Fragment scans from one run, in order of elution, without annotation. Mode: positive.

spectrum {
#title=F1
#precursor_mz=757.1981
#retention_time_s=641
117.0901;21.88 148.0022;25.78 175.1323;17.92 184.0732;32.57 186.1240;10.13 335.3285;10.67 339.2896;100.00 340.2914;20.86
420.3248;21.91 486.2661;59.28 487.2687;10.13 504.2704;21.00 754.5081;10.06 755.0008;10.06
}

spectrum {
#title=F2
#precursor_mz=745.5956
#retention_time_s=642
115.0766;1.37 117.0898;3.74 175.1324;4.57 184.0733;4.23 233.1757;1.75 311.2947;1.38 464.2868;1.48 603.5318;2.53
709.3802;9.33 710.3852;2.04 743.4835;1.93 743.7385;1.62 743.9938;2.83 745.5965;100.00
}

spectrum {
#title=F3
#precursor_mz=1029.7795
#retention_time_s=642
311.2939;0.99 1025.7075;1.57 1026.2041;0.99 1026.7144;2.06 1027.7186;1.36 1029.7793;100.00
}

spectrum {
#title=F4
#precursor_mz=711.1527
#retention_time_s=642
131.1075;1.61 189.1501;1.92 197.0875;1.98 283.2620;2.43 311.2927;5.00 694.5741;9.03 695.5777;7.06 707.4858;1.63
708.4719;2.37 709.3964;2.57 709.4703;2.43 709.5170;2.63 709.5995;3.59 711.1524;100.00
}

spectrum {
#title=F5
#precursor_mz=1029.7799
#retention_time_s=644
807.5009;1.05 1025.7185;1.90 1026.2106;2.07 1026.7047;2.22 1029.7784;100.00
}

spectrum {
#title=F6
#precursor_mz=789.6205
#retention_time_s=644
148.0039;16.66 184.0731;100.00 185.0763;8.65 361.2504;4.03 486.2657;31.67 487.2700;10.56 488.2644;5.87 504.2756;12.43
505.2853;4.58 605.5438;3.41 764.5250;7.95 765.1807;3.62 786.5168;4.13 789.6228;96.92
}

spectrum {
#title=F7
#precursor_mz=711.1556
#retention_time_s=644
184.0686;1.73 311.2660;1.42 311.2932;2.26 320.2068;1.77 339.2905;1.35 694.5733;4.01 695.5801;3.30 707.4617;2.20
709.3744;1.86 709.4741;1.75 709.6021;1.84 711.1526;100.00
}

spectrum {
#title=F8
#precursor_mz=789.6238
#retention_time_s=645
148.0048;15.87 184.0731;100.00 185.0756;7.51 283.2690;3.27 486.2639;41.02 487.2675;13.88 488.2743;4.32 504.2756;13.24
505.2679;5.36 605.5490;3.20 764.1824;4.82 786.5413;4.06 787.5463;6.12 789.6224;73.68
}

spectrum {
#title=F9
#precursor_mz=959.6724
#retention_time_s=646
930.6509;2.86 931.1456;3.52 957.6992;3.49 959.6737;100.00
}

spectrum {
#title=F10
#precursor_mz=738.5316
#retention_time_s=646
117.0916;9.99 120.9675;10.28 126.0213;13.66 149.1312;12.76 175.1326;12.65 211.1488;12.31 306.2793;11.07 309.2819;13.05
339.2697;27.95 340.2704;9.60 464.2831;100.00 465.2830;33.72 710.8210;15.87 735.5154;10.16
}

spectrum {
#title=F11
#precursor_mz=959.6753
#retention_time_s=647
115.1104;2.97 959.6754;100.00
}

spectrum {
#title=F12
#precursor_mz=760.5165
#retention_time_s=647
117.0913;31.35 148.0036;35.21 175.1340;18.35 184.0737;36.74 186.1238;22.44 233.1748;13.32 339.2891;100.00 340.2916;25.49
420.3286;12.74 464.2816;20.46 486.2657;73.10 487.2708;17.74 504.2775;34.47 635.5041;13.94
}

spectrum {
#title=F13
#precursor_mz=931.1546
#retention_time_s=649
930.5475;1.51 930.6555;100.00 930.9614;2.31 931.1564;97.71 931.5416;1.56
}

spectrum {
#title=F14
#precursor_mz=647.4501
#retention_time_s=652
123.0415;1.00 147.1178;1.08 173.1539;0.80 291.1151;1.91 347.1790;3.22 348.1821;1.22 403.2594;0.92 441.2925;2.98
442.2938;1.45 537.2759;1.76 644.4625;1.41 645.4872;1.03 645.5759;0.89 647.4474;100.00
}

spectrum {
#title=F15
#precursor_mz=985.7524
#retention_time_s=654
284.2694;2.01 311.2966;2.44 312.3024;2.37 960.6880;1.99 981.6273;2.57 982.1217;7.47 982.6245;5.23 983.1119;2.88
984.1356;1.79 985.7524;100.00
}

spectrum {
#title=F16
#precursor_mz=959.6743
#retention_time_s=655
173.1532;2.24 214.1553;1.28 283.2597;2.24 311.2910;1.93 957.6950;0.73 959.6741;100.00
}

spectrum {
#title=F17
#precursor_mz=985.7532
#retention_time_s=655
283.2643;1.75 960.1954;1.24 960.6703;1.18 981.6147;3.10 982.1292;4.61 982.6220;4.58 983.1312;2.03 985.7524;100.00
}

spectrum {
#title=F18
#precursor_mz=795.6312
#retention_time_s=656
144.0999;1.81 175.1315;1.92 184.0724;3.08 233.1734;4.96 311.2939;6.00 765.1978;3.62 792.5598;2.76 792.8663;2.85
793.2023;3.20 793.5230;3.43 793.6008;2.62 794.0032;2.13 795.6298;100.00
}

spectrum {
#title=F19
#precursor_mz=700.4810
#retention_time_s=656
73.0650;6.30 131.1074;21.30 164.1101;6.59 175.1309;4.59 189.1490;11.66 190.1524;4.27 193.1327;5.88 283.2636;4.48
385.2583;5.81 429.2803;5.71 436.2943;4.66 610.4130;4.48 698.4840;48.00 700.4788;100.00
}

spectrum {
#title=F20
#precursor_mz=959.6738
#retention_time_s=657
115.1109;1.35 173.1517;1.28 283.2624;2.79 289.2363;0.72 311.2960;3.50 622.0241;0.71 906.6108;0.70 957.1880;0.82
959.6729;100.00
}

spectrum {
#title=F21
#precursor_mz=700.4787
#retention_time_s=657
73.0652;4.95 81.0320;3.75 131.1064;22.24 164.1095;5.66 175.1331;3.97 189.1482;6.89 193.1321;5.35 222.1538;7.17
309.2764;3.97 349.2292;5.32 387.2477;5.48 647.7755;4.18 698.4840;31.67 700.4780;100.00
}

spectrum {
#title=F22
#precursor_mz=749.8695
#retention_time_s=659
81.0321;8.71 117.0904;58.94 175.1344;33.01 184.0735;13.50 233.1755;17.71 313.1968;8.42 709.3830;58.54 710.3834;27.64
711.3773;37.38 712.3879;18.51 746.4945;8.42 746.6013;100.00 747.5266;33.01 747.5984;45.43
}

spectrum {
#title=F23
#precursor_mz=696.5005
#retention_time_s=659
73.0641;46.88 117.0907;48.83 131.1057;46.88 157.1233;100.00 175.1319;60.55 215.1565;56.25 233.1724;47.66 311.2901;65.23
371.2390;82.81 458.8097;43.36 522.5245;55.08 693.5620;92.97 694.4730;44.92 694.5721;57.42
}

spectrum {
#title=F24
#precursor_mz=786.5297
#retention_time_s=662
148.0042;61.77 184.0728;100.00 486.2640;81.15 487.2668;30.62 504.2729;40.19 505.2799;21.29 764.5205;17.43 783.0512;34.47
783.5375;92.63 783.8702;78.37 784.0477;16.77 784.2087;51.95 784.5310;32.81 784.8724;16.04
}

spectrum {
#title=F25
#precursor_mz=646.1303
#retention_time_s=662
115.1115;33.01 173.1542;34.67 255.1204;33.01 441.2932;38.38 487.3322;25.59 603.4211;29.64 643.4564;100.00 643.9564;52.20
644.4606;29.64 644.5905;34.67
}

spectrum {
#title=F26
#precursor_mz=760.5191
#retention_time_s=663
117.0906;38.66 148.0041;67.34 175.1326;26.09 184.0726;41.13 186.1253;27.39 313.2037;26.92 339.2893;67.23 340.2874;22.45
464.2816;36.56 486.2637;90.81 487.2640;32.43 504.2720;45.73 758.8470;100.00 760.5264;27.26
}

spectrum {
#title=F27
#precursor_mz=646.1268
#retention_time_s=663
173.1527;100.00 347.1775;58.69 428.2988;47.90 591.3666;68.85 612.3995;46.12 618.8740;63.48 643.4543;92.82 643.9565;92.24
644.0016;49.10 644.4703;48.51 644.5851;46.12
}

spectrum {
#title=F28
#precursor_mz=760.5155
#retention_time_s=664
117.0914;21.30 148.0036;52.83 175.1321;24.15 184.0720;34.28 186.1240;11.72 313.1967;16.15 339.2880;54.69 464.2820;38.23
486.2629;100.00 487.2664;36.89 504.2789;21.69 737.4930;12.19 758.8449;81.15 760.5239;30.71
}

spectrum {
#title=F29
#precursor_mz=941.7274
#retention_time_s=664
117.0911;5.95 175.1317;7.46 941.7253;100.00
}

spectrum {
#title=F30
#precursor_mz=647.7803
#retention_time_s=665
115.1114;0.88 644.6337;0.53 645.4722;0.52 647.7804;100.00
}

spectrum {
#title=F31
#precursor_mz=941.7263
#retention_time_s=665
117.0918;4.40 173.1544;2.72 175.1333;1.52 233.1790;1.98 283.2700;1.70 941.7238;100.00
}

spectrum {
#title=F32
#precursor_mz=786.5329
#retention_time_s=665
148.0043;51.81 184.0725;75.93 486.2661;76.86 487.2696;31.93 504.2753;35.40 764.5170;18.15 782.5440;22.58 783.0419;30.54
783.5363;90.77 783.8735;100.00 784.2032;77.93 784.5391;37.77 784.8817;19.75 786.5326;17.64
}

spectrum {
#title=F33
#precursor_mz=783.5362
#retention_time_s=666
148.0042;22.16 184.0739;28.78 311.2977;8.48 337.2703;7.56 486.2663;63.92 487.2641;13.02 504.2742;24.63 505.2741;9.83
661.5232;7.89 764.1942;9.24 764.5302;11.88 764.8571;9.45 780.5244;10.75 783.5358;100.00
}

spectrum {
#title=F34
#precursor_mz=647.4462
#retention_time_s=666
115.1122;0.63 173.1526;0.70 645.5095;0.63 647.4460;100.00
}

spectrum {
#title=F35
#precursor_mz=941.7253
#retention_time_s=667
115.0739;0.97 115.1120;1.22 117.0925;1.15 173.1558;1.63 809.5226;0.94 939.7194;1.25 941.7252;100.00
}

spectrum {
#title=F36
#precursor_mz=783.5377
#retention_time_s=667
148.0029;16.63 184.0739;16.77 486.2669;34.25 487.2626;9.59 504.2717;13.23 661.5167;4.89 737.5506;4.39 764.1855;9.19
764.5301;4.57 780.2624;15.02 780.5161;6.73 780.5903;5.42 781.6027;6.77 783.5372;100.00
}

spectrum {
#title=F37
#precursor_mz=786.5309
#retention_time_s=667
148.0048;27.98 184.0742;52.78 486.2644;46.61 487.2701;25.02 504.2755;28.64 505.2779;10.99 764.5285;11.62 783.0416;36.65
783.1890;9.58 783.5364;96.00 783.8717;100.00 784.2036;57.67 784.5399;45.51 784.8729;20.31
}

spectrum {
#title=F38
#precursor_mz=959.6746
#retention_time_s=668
115.1113;1.10 173.1519;1.23 311.2956;1.07 957.6882;0.94 959.6736;100.00
}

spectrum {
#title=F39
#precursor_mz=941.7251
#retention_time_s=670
117.0937;0.55 173.1544;0.85 175.1334;0.68 283.2660;1.56 284.2639;0.53 311.2914;0.58 941.7260;100.00
}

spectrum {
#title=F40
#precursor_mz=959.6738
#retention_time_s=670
173.1537;1.95 311.2921;0.60 957.7064;1.43 959.6742;100.00
}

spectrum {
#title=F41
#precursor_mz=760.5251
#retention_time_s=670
101.0602;12.03 148.0066;31.96 175.1312;20.98 186.1244;13.84 339.2905;25.66 340.2951;12.73 409.2672;13.78 420.3216;13.71
464.2854;21.81 486.2650;49.02 487.2683;24.68 504.2791;29.86 758.8489;72.02 760.5285;100.00
}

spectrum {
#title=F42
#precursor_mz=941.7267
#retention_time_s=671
117.0913;0.51 283.2657;0.75 312.2962;0.62 939.9692;0.54 941.7257;100.00
}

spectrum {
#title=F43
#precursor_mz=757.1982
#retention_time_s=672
117.0920;27.10 148.0044;38.01 184.0729;24.45 233.1734;31.62 311.2959;26.64 339.2891;63.38 380.2449;26.49 438.2977;24.45
467.3038;23.68 486.2617;100.00 504.2736;51.27 753.6133;23.68 754.0344;21.34 754.5193;56.54
}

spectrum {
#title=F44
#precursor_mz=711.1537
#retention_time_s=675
73.0637;1.82 131.1067;1.90 694.5814;3.64 707.4327;1.55 707.4822;1.71 708.4548;2.04 711.1539;100.00
}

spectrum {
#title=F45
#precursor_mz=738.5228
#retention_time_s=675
126.0233;5.81 164.0085;7.86 309.2773;6.45 311.2936;16.30 339.2655;6.52 464.2863;23.07 465.2889;9.20 466.2973;6.52
599.5041;7.15 710.8120;7.41 735.1769;7.86 735.5181;14.12 736.5053;7.09 738.5123;100.00
}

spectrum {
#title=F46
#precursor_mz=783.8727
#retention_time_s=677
117.0899;1.63 148.0029;9.47 184.0727;2.39 311.2917;1.91 361.2593;1.55 486.2636;14.62 504.2764;6.30 526.2601;2.93
661.5143;2.28 764.1940;1.57 780.2717;2.25 780.5145;3.27 780.7703;2.86 783.8710;100.00
}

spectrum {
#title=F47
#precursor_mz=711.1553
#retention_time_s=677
131.1060;1.95 707.4805;2.72 707.5911;1.60 708.4672;2.53 709.6011;3.71 711.1548;100.00
}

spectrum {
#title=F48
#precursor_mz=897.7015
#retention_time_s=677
895.5915;1.24 897.7020;100.00
}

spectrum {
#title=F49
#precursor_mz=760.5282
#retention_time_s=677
148.0043;24.36 175.1336;11.03 184.0745;10.36 339.2891;23.87 438.2893;10.17 486.2649;48.33 487.2720;14.31 504.2732;23.36
730.4974;16.03 757.5370;25.09 758.0051;10.86 758.7634;10.36 758.8422;79.05 760.5304;100.00
}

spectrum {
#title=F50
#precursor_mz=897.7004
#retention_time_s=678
284.2603;0.68 311.2905;0.69 648.1224;0.76 894.6193;1.14 897.6984;100.00
}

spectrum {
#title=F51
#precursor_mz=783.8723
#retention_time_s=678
148.0048;4.88 184.0721;4.25 311.2968;1.53 486.2678;7.19 504.2740;3.94 526.2595;1.66 764.1996;1.44 764.5269;2.84
780.2736;1.24 780.5215;2.88 780.6080;1.49 780.7596;1.52 781.5422;2.04 783.8714;100.00
}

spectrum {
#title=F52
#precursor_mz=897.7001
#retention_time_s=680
284.2679;0.56 311.2937;0.61 897.7006;100.00
}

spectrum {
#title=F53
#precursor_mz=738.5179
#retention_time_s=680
198.9742;2.81 309.2831;3.29 311.2940;14.93 464.2859;9.53 710.8220;4.62 711.1597;4.80 711.8332;2.81 721.1768;3.51
734.8368;6.95 735.1719;6.24 735.4948;7.35 736.4758;3.25 736.5190;4.43 738.5164;100.00
}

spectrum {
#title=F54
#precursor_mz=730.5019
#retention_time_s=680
137.0582;3.30 311.2932;7.87 312.2985;4.50 710.8430;3.42 711.1486;2.82 727.5123;2.49 728.0083;2.40 728.3466;2.37
728.4783;3.27 728.7266;2.85 728.9913;5.73 730.4998;100.00
}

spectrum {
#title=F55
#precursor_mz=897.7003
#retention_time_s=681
283.2625;0.84 312.2966;0.61 897.7003;100.00
}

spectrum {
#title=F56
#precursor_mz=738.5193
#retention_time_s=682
120.9669;4.53 164.0085;4.36 311.2954;14.47 390.2487;4.31 464.2798;11.71 710.8169;4.97 711.1561;9.72 734.8367;7.29
735.1696;6.08 735.5004;20.61 736.4822;10.05 738.5178;100.00
}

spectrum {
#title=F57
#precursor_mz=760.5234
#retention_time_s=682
148.0041;25.44 311.2948;14.52 339.2876;22.05 464.2787;12.68 486.2665;43.75 487.2728;20.40 504.2709;26.46 730.8382;13.50
757.0274;41.26 757.5390;34.46 758.0250;19.66 758.2562;16.35 758.8485;86.93 760.5288;100.00
}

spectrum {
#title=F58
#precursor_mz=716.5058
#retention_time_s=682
131.1071;5.24 175.1335;3.40 311.2949;5.69 577.5183;15.89 578.5214;5.73 686.4661;3.69 713.5037;5.12 714.0110;4.26
714.5029;4.46 714.8137;8.81 716.5024;100.00
}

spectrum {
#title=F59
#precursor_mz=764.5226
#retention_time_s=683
117.0892;6.86 148.0055;8.69 175.1324;3.39 464.2840;4.47 465.2787;4.66 486.2629;6.04 487.2653;3.69 488.2585;4.03
739.0060;4.88 761.0313;29.30 761.5338;28.74 762.0352;6.56 762.5229;3.65 764.5251;100.00
}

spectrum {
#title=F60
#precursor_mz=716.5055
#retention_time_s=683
157.1203;2.35 299.2621;2.29 311.2943;12.96 312.2969;3.17 313.2764;2.64 577.5182;8.27 578.5176;3.73 686.8116;3.29
713.9876;2.70 714.5296;2.23 714.8196;9.56 716.5023;100.00
}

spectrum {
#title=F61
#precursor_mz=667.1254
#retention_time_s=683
115.1136;3.43 647.4444;4.12 647.7874;9.94 648.1093;7.76 663.4313;5.38 663.6907;3.60 664.4401;6.07 665.4222;4.12
665.5733;3.56 667.1268;100.00
}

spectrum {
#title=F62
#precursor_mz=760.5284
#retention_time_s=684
148.0018;27.88 184.0739;12.43 339.2936;31.67 486.2598;40.31 487.2732;14.53 504.2719;27.88 730.1763;11.58 757.0232;28.22
757.5278;42.24 758.0112;24.10 758.2476;11.51 758.7584;17.30 758.8458;76.66 760.5297;100.00
}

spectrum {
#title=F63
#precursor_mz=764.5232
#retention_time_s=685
148.0037;5.03 464.2827;14.05 465.2786;4.17 486.2649;5.08 487.2682;8.15 488.2667;5.66 730.8376;4.85 731.1720;3.99
738.5141;5.76 760.5341;6.03 761.0367;21.79 761.5329;20.35 762.0300;8.79 764.5231;100.00
}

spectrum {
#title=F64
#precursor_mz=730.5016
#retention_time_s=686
307.1531;1.73 311.2918;8.08 710.8163;2.23 711.1733;1.68 727.4595;2.75 727.5020;2.47 728.4481;2.23 729.0001;1.78
730.5009;100.00
}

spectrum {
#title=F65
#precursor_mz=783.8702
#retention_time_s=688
117.0907;0.86 148.0039;1.60 175.1306;1.18 486.2647;5.34 487.2670;0.78 504.2719;1.92 716.4922;1.40 730.5030;1.27
730.8444;0.90 780.2627;0.85 780.5140;1.64 781.2680;0.89 781.6207;0.87 783.8710;100.00
}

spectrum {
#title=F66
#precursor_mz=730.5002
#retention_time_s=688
131.1044;1.81 311.2916;3.11 312.2986;1.59 694.4902;2.28 727.4706;2.05 728.5205;2.11 730.5006;100.00
}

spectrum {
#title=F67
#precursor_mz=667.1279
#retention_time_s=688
311.2949;2.41 647.4442;3.69 647.7856;8.01 648.1096;2.62 663.4338;1.77 663.6957;3.90 664.4247;3.79 665.4451;3.36
665.5878;1.22 667.1278;100.00
}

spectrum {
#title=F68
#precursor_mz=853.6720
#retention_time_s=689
738.5269;1.51 783.4985;1.38 827.8940;0.82 849.5841;0.94 850.9005;1.20 851.2462;1.09 851.5682;1.59 853.6750;100.00
}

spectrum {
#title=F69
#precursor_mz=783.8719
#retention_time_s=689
148.0054;2.83 184.0711;0.99 233.1768;1.23 486.2652;3.71 504.2780;1.71 526.2558;1.28 716.5025;0.67 730.1740;1.07
730.4988;0.66 730.8422;0.90 780.5077;1.23 780.7660;1.57 781.5529;1.08 783.8707;100.00
}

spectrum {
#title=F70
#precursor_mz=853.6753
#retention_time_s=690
283.2602;0.61 694.4895;0.66 782.4916;0.63 783.5028;0.52 783.5424;0.67 849.9068;0.81 850.3098;0.79 851.5435;0.96
853.6745;100.00
}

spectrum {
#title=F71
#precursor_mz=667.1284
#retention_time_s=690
115.1156;1.04 197.0803;1.06 311.3106;1.29 429.2865;1.55 495.2684;1.34 647.4413;2.78 647.7844;2.79 648.1173;1.75
648.4536;1.10 663.4298;1.52 664.4350;2.98 664.5529;1.36 665.4319;2.24 667.1281;100.00
}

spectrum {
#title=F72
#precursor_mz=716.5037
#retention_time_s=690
117.0900;1.99 189.1477;1.39 311.2960;7.87 312.3028;1.86 405.1950;1.56 419.2170;1.67 429.2878;1.58 577.5225;5.59
578.5283;1.39 686.8184;1.47 713.5085;1.73 714.5314;1.74 714.8143;2.17 716.5048;100.00
}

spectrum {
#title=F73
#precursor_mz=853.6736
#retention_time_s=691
853.6743;100.00
}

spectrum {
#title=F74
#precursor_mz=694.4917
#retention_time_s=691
181.0808;0.93 255.1522;0.71 311.2970;4.21 312.2945;1.80 666.7995;2.22 667.1332;2.10 667.4628;1.82 691.4597;3.88
692.4597;1.13 694.4913;100.00
}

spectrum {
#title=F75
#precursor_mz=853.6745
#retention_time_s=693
853.6742;100.00
}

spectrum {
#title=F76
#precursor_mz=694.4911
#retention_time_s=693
155.0900;1.06 163.0720;0.72 299.2629;0.64 311.2945;4.37 312.2974;1.31 666.7938;1.93 667.1215;1.69 667.4573;1.43
667.7960;0.63 691.4626;1.47 691.5089;1.50 692.4890;1.33 694.4904;100.00
}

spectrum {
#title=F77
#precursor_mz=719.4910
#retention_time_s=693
131.1048;3.49 189.1458;4.32 577.5218;6.68 694.4969;4.14 716.5021;99.51 717.0068;100.00 717.5078;50.29 719.4935;70.31
}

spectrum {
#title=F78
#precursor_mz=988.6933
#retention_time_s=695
931.2061;2.61 960.1790;3.01 988.6977;100.00
}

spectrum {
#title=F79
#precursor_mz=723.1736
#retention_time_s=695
131.1074;16.55 164.1095;6.09 189.1496;4.85 193.1314;12.82 694.4922;12.55 695.0000;11.51 695.4912;5.85 719.4926;40.01
719.8268;100.00 720.1611;78.42 720.4912;48.19 720.8316;19.68 721.1658;5.28 721.5009;11.71
}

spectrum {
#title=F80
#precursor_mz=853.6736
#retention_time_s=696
853.6740;100.00
}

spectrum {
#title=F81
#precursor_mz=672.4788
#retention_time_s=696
137.0564;1.65 295.1149;1.59 311.2932;4.69 647.4490;3.18 647.7770;4.04 669.1199;2.35 669.3422;2.01 669.5341;1.65
672.4767;100.00
}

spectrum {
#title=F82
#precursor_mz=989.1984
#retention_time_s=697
173.1529;2.84 236.0851;3.16 959.6769;2.25 989.1978;100.00
}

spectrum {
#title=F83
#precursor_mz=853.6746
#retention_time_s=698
853.6739;100.00
}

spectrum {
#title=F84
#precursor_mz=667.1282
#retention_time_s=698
173.1517;0.65 311.2959;1.21 597.4850;0.78 648.1061;0.55 663.4370;0.73 664.4294;0.69 664.4702;0.53 665.4230;0.68
665.4697;1.01 667.1283;100.00
}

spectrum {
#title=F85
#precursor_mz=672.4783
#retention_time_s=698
311.2949;4.72 647.4442;0.68 647.7805;2.23 668.7952;0.87 669.3381;0.79 669.4307;1.19 669.5447;0.70 672.4774;100.00
}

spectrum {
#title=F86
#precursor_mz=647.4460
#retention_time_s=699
645.4254;2.58 645.4946;2.72 645.6129;2.69 647.4453;100.00
}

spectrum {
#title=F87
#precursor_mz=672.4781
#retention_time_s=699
123.0415;0.50 311.2950;3.75 312.2979;0.58 647.4460;1.21 647.7847;0.78 648.1134;0.61 667.8181;0.52 668.7955;0.67
669.4817;1.00 669.5754;0.75 669.7028;0.50 672.4772;100.00
}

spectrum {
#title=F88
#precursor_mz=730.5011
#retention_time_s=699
73.0678;0.55 131.1076;1.14 193.0885;0.67 597.4799;0.75 672.4753;0.95 686.4377;0.50 694.4907;2.51 694.9982;1.96
695.4907;0.86 695.9994;0.53 710.8199;0.76 727.4758;0.68 728.7377;0.66 730.5020;100.00
}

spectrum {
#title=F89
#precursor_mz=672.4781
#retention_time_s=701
311.2957;3.12 647.4531;0.58 647.7881;0.91 669.4705;0.69 672.4779;100.00
}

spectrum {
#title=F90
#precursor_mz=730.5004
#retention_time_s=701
193.1278;0.80 597.4842;1.01 672.4766;1.01 672.9818;0.55 686.4374;0.66 694.4880;3.00 694.9932;2.20 695.4881;1.11
727.4602;1.04 727.5137;0.68 727.6419;0.54 728.5023;0.52 728.9965;0.66 730.5012;100.00
}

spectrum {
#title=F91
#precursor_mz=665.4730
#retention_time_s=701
115.1112;21.17 173.1522;28.91 287.1990;35.11 288.2005;13.94 311.2919;58.45 597.4857;92.53 598.4896;35.62 647.7844;18.84
662.5817;26.98 663.4294;100.00 663.6896;13.42 665.4647;70.85
}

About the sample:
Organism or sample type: Homo sapiens
Instrument: maXis
Preparation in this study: C18 reversed-phase UPLC coupled to Bruker Daltonics maXis Impact QTOF mass spectrometer.
Study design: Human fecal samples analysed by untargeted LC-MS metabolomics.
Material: feces
Method: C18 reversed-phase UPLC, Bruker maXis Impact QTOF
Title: ONR - Human- QTOF
